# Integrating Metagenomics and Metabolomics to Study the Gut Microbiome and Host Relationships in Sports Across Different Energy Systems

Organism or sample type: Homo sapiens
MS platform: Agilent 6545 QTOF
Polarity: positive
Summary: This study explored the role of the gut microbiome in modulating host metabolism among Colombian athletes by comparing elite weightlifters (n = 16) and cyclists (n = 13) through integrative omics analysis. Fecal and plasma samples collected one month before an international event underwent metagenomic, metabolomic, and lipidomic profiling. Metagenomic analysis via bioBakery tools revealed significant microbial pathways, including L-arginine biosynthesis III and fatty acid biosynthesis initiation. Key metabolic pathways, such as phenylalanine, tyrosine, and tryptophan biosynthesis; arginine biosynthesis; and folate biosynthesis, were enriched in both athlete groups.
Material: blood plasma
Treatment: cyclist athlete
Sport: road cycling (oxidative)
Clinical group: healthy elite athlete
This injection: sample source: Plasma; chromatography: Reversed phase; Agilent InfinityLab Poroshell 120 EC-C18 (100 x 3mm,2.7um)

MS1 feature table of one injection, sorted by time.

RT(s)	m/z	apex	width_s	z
884	1054.295	1.2e3	18	-
885	852.554	3.1e3	19	1
885	821.587	2.4e3	23	-
885	855.577	1.6e3	7	-
885	852.684	1.3e3	9	-
885	908.237	1.2e3	10	-
886	774.651	1.6e3	10	-
887	510.453	4.5e3	4	-
887	640.537	3.3e3	16	-
887	503.410	2.6e3	4	-
887	747.573	2.4e3	17	-
887	543.401	1.8e3	6	-
887	751.551	1.4e3	11	-
887	878.477	1.4e3	10	-
887	765.518	1.4e3	8	-
888	378.299	2.5e3	10	-
888	830.690	1.8e3	28	-
888	600.470	1.8e3	6	-
888	775.598	1.6e3	14	-
888	84.945	1.4e3	6	-
888	789.658	1.4e3	8	-
889	239.238	6.0e3	4	-
889	820.585	4.3e3	25	-
889	257.248	4.1e3	4	-
889	465.218	3.9e3	6	-
889	71.086	3.0e3	6	-
889	123.117	2.7e3	13	-
889	720.552	2.0e3	22	-
889	867.541	1.9e3	38	-
889	720.589	1.6e3	10	-
889	892.514	1.4e3	22	-
889	298.380	1.4e3	45	-
889	425.363	1.2e3	7	-
890	766.532	4.6e3	16	-
890	718.576	4.4e3	50	-
890	57.070	2.2e3	18	-
890	767.621	1.8e3	13	-
890	81.070	1.7e3	4	-
890	599.466	1.6e3	13	-
890	97.101	1.5e3	8	-
890	771.513	1.4e3	8	-
891	379.227	7.2e3	6	-
891	509.382	5.1e3	4	-
891	824.609	2.0e3	14	-
891	890.517	1.9e3	6	-
891	956.507	1.2e3	25	-
892	444.348	3.0e3	4	-
892	135.117	2.6e3	28	-
892	561.488	2.1e3	48	-
892	129.018	2.1e3	48	-
892	823.547	2.0e3	8	-
892	517.389	2.0e3	23	-
892	755.604	1.8e3	14	-
892	777.469	1.6e3	11	-
892	507.366	1.5e3	9	-
892	133.102	1.5e3	8	-
892	781.665	1.2e3	9	-
893	250.086	6.1e3	5	-
893	864.506	2.2e3	110	-
893	886.513	2.1e3	17	-
893	117.091	1.8e3	26	-
893	802.666	1.6e3	29	1
893	102.955	1.3e3	17	-
893	281.051	1.2e3	10	-
894	823.514	2.8e3	8	-
894	574.386	2.8e3	7	-
894	119.086	2.7e3	7	-
894	948.481	2.3e3	55	1
894	105.070	1.8e3	19	-
894	536.399	1.6e3	4	-
894	914.526	1.3e3	10	-
895	896.451	1.6e3	59	-
895	720.580	1.6e3	17	-
895	468.390	1.1e3	20	-
896	536.467	4.4e3	4	-
896	414.431	3.5e3	5	-
896	719.539	2.6e3	44	-
896	907.495	2.2e3	56	-
896	591.460	1.8e3	14	-
896	804.661	1.8e3	14	-
896	864.490	1.6e3	13	-
897	467.374	3.5e3	6	-
897	354.337	2.7e3	8	-
897	776.523	2.6e3	42	-
897	758.222	2.4e3	38	-
897	823.605	2.0e3	9	-
897	922.471	1.9e3	14	-
897	861.508	1.7e3	50	-
897	449.363	1.7e3	18	-
897	121.072	1.5e3	48	-
898	774.566	7.0e3	42	-
898	932.508	5.0e3	60	-
898	596.511	3.2e3	13	-
898	270.280	3.1e3	9	-
898	823.528	3.0e3	25	-
898	707.541	2.6e3	89	-
898	279.094	2.4e3	83	-
898	407.335	1.8e3	43	-
898	98.972	1.7e3	34	-
898	770.512	1.6e3	22	-
898	858.493	1.6e3	28	-
898	748.528	1.6e3	16	-
898	820.665	1.5e3	9	-
898	212.238	1.5e3	11	-
898	908.239	1.4e3	11	-
898	878.700	1.4e3	14	-
898	103.955	1.2e3	7	-
899	774.635	2.3e3	16	-
899	1054.297	1.7e3	14	-
899	628.376	1.7e3	92	-
899	789.657	1.7e3	9	-
899	865.512	1.5e3	12	-
900	716.555	3.3e3	19	-
900	794.520	2.3e3	9	1
900	931.497	2.2e3	51	-
900	934.512	1.6e3	55	-
901	881.484	3.5e3	63	-
901	863.511	1.8e3	54	-
901	800.665	1.5e3	23	-
901	393.321	1.4e3	6	-
902	454.373	2.6e3	21	-
902	447.345	2.4e3	66	-
902	84.946	1.8e3	9	-
902	813.549	1.6e3	8	-
903	408.333	6.7e3	7	-
903	645.498	5.8e3	6	-
903	775.570	4.3e3	44	1
903	672.528	3.0e3	11	-
903	753.564	3.0e3	58	-
903	501.393	2.5e3	8	-
903	779.579	2.1e3	12	-
903	338.377	2.0e3	39	-
903	726.505	2.0e3	10	-
903	835.253	1.6e3	6	-
903	765.609	1.3e3	13	-
903	911.514	1.1e3	9	-
904	823.514	4.0e3	9	-
904	69.070	3.8e3	11	-
904	489.355	3.7e3	9	-
904	363.313	3.3e3	7	-
904	441.298	3.2e3	10	-
904	541.388	2.4e3	6	-
904	726.618	2.1e3	11	-
905	83.086	7.3e3	5	-
905	57.070	7.0e3	5	-
905	123.117	6.5e3	5	-
905	97.101	6.1e3	5	-
905	221.227	5.9e3	4	-
905	406.330	5.8e3	6	-
905	81.070	5.6e3	5	-
905	85.101	4.6e3	5	-
905	137.133	4.5e3	5	-
905	111.117	3.9e3	5	-
905	433.210	3.1e3	4	-
905	125.132	3.0e3	4	-
905	507.273	3.0e3	6	-
905	487.340	2.7e3	5	-
905	599.466	2.2e3	7	-
905	545.388	2.2e3	5	2
905	601.479	1.9e3	7	-
905	733.671	1.5e3	6	-
906	533.382	4.6e3	5	-
906	628.501	3.5e3	12	-
906	507.366	3.3e3	4	-
906	597.512	2.9e3	19	-
906	515.372	2.4e3	8	-
906	491.373	2.4e3	15	-
906	177.112	2.3e3	56	-
906	559.473	2.2e3	41	-
906	578.418	2.1e3	5	-
906	67.054	2.0e3	4	-
906	420.320	2.0e3	20	-
906	716.520	1.9e3	7	-
906	425.365	1.7e3	11	-
906	129.018	1.7e3	25	-
906	349.295	1.6e3	14	-
907	718.584	5.7e3	99	-
907	354.337	5.0e3	4	-
907	552.484	3.6e3	15	-
907	395.363	3.1e3	8	-
907	319.300	2.8e3	15	-
907	337.311	2.6e3	8	-
907	553.486	2.2e3	9	-
907	467.374	1.9e3	13	-
907	594.486	1.4e3	8	-
908	339.163	7.1e3	3	-
908	281.248	5.2e3	8	-
908	805.615	5.2e3	10	-
908	746.570	4.7e3	12	-
908	535.399	4.4e3	8	-
908	814.571	4.1e3	16	1
908	577.483	3.1e3	24	-
908	794.514	3.0e3	67	-
908	579.497	2.6e3	17	1
908	774.627	2.4e3	6	-
908	740.558	2.4e3	30	-
908	860.613	2.2e3	45	-
908	838.217	1.9e3	29	-
908	133.101	1.8e3	6	-
909	772.616	7.0e3	20	1
